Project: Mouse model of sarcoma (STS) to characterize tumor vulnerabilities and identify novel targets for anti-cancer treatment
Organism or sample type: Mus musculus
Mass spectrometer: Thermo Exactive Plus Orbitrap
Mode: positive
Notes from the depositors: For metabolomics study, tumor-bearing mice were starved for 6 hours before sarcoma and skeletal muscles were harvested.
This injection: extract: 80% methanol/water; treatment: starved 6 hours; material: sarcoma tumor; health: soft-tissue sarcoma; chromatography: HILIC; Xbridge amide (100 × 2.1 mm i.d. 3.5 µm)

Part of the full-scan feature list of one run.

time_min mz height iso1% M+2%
10.41 204.148 6.6e4 - -
10.41 124.096 5.0e4 - -
10.41 179.136 4.3e4 - -
10.41 179.122 4.0e4 - -
10.41 117.102 3.5e4 - -
10.41 225.132 2.5e4 - -
10.44 229.155 2.1e5 13 -
10.44 170.123 4.7e4 - -
10.44 290.208 3.6e4 - -
10.44 416.139 2.6e4 - -
10.44 183.150 2.5e4 - -
10.46 228.171 9.4e4 9 -
10.46 340.223 6.0e4 17 -
10.46 246.192 3.8e4 - -
10.46 136.931 2.7e4 - -
10.49 147.613 3.1e4 - -
10.51 133.097 3.7e5 - -
10.51 147.104 2.3e4 - -
10.53 72.081 2.3e5 - -
10.53 218.150 1.4e5 - -
10.53 415.135 1.3e5 - -
10.53 82.998 6.7e4 - -
10.53 260.197 6.2e4 - -
10.53 151.126 2.5e4 - -
10.53 312.203 2.4e4 - -
10.56 144.102 4.2e5 10 -
10.56 255.145 3.2e5 12 -
10.56 205.155 1.1e5 11 -
10.56 232.166 1.1e5 - -
10.56 248.161 7.7e4 - -
10.56 168.152 5.7e4 - -
10.56 204.134 4.4e4 - -
10.56 288.228 3.9e4 - -
10.56 231.070 3.2e4 - -
10.56 229.095 2.9e4 - -
10.56 213.639 2.8e4 - -
10.56 186.124 2.3e4 - -
10.56 155.079 2.1e4 - -
10.58 203.071 6.8e4 - -
10.58 213.121 5.3e4 - -
10.58 183.111 5.2e4 - -
10.58 98.097 4.4e4 - -
10.58 163.108 3.2e4 - -
10.58 311.036 3.0e4 - -
10.58 223.025 2.6e4 - -
10.58 171.053 2.4e4 - -
10.58 187.067 2.3e4 - -
10.58 199.084 2.3e4 - -
10.58 162.126 2.3e4 - -
10.58 279.187 2.2e4 - -
10.58 247.043 2.1e4 - -
10.60 116.071 4.8e5 7 -
10.60 133.097 4.5e5 6 -
10.60 129.102 4.1e5 8 -
10.60 185.069 3.9e5 - -
10.60 191.077 3.3e5 8 -
10.60 260.172 1.9e5 13 -
10.60 190.157 1.2e5 7 -
10.60 115.087 1.1e5 - -
10.60 207.051 1.1e5 - -
10.60 246.157 1.1e5 - -
10.60 174.124 1.0e5 - -
10.60 112.076 6.4e4 - -
10.60 225.053 4.4e4 - -
10.60 159.611 4.2e4 - -
10.60 250.093 4.0e4 - -
10.60 331.166 3.9e4 - -
10.60 188.140 2.4e4 - -
10.60 289.054 2.4e4 - -
10.60 200.140 2.4e4 - -
10.60 414.156 2.2e4 - -
10.62 170.093 3.9e5 8 -
10.62 193.132 3.8e5 18 -
10.62 184.074 3.7e5 5 -
10.62 369.250 2.7e5 21 -
10.62 185.129 2.5e5 20 -
10.62 252.163 1.2e5 22 -
10.62 229.104 1.2e5 - -
10.62 245.081 1.1e5 - -
10.62 210.109 7.8e4 - -
10.62 226.087 7.2e4 - -
10.62 359.164 7.0e4 - -
10.62 144.138 5.6e4 - -
10.62 185.060 5.2e4 - -
10.62 211.142 3.6e4 - -
10.62 152.068 3.6e4 - -
10.62 101.107 3.4e4 - -
10.62 209.075 3.2e4 - -
10.62 315.188 3.1e4 - -
10.62 353.147 2.8e4 - -
10.62 527.252 2.6e4 - -
10.65 128.071 5.1e5 - -
10.65 101.071 2.1e5 - -
10.65 279.687 3.7e4 - -
10.65 130.050 3.4e4 - -
10.65 278.695 3.1e4 - -
10.65 337.170 3.1e4 - -
10.65 118.082 3.1e4 - -
10.65 242.161 2.7e4 - -
10.65 375.138 2.6e4 - -
10.65 357.123 2.1e4 - -
10.67 70.065 6.6e4 - -
10.67 82.065 3.3e4 - -
10.67 130.106 2.0e4 - -
10.69 347.229 3.1e5 19 67
10.69 325.161 2.1e5 14 -
10.69 213.075 1.7e5 - -
10.69 158.621 6.3e4 - -
10.69 157.109 5.9e4 - -
10.69 179.090 4.6e4 - -
10.69 114.103 4.5e4 - -
10.69 258.110 3.2e4 - -
10.69 131.129 3.0e4 - -
10.69 487.214 2.6e4 - -
10.69 158.997 2.4e4 - -
10.71 130.098 4.5e5 6 -
10.71 158.093 4.3e5 7 -
10.71 90.055 7.9e4 - -
10.71 144.593 2.7e4 - -
10.73 235.057 5.4e4 - -
10.73 238.115 2.8e4 - -
10.73 365.189 2.4e4 - -
10.76 197.101 3.9e5 7 -
10.76 72.081 1.6e5 - -
10.76 151.626 6.9e4 28 -
10.76 188.176 6.2e4 - -
10.76 371.213 4.2e4 - -
10.76 199.132 3.9e4 - -
10.76 317.060 2.4e4 - -
10.76 175.136 2.3e4 - -
10.78 219.083 1.1e5 - -
10.78 175.109 1.1e5 9 -
10.78 110.071 9.5e4 - -
10.78 292.198 7.6e4 - -
10.78 175.132 6.9e4 - -
10.78 257.110 3.2e4 - -
10.80 155.974 4.6e4 - -
10.80 357.225 2.5e4 - -
10.80 247.094 2.2e4 - -
10.83 273.087 2.2e4 - -
10.85 175.092 4.6e4 - -
10.85 189.153 4.0e4 - -
10.85 129.074 3.6e4 - -
10.85 165.114 3.2e4 - -
10.85 134.081 2.4e4 - -
10.85 272.018 2.1e4 - -
10.87 118.083 3.0e4 - -
10.87 231.077 2.3e4 - -
11.02 298.188 1.2e5 13 -
11.02 118.082 3.1e4 - -
11.20 206.152 8.2e4 26 -
11.27 118.082 3.3e4 - -
11.38 116.986 4.4e5 - -
11.72 118.083 2.9e4 - -
11.77 118.082 3.2e4 - -
11.85 142.134 1.1e5 - -
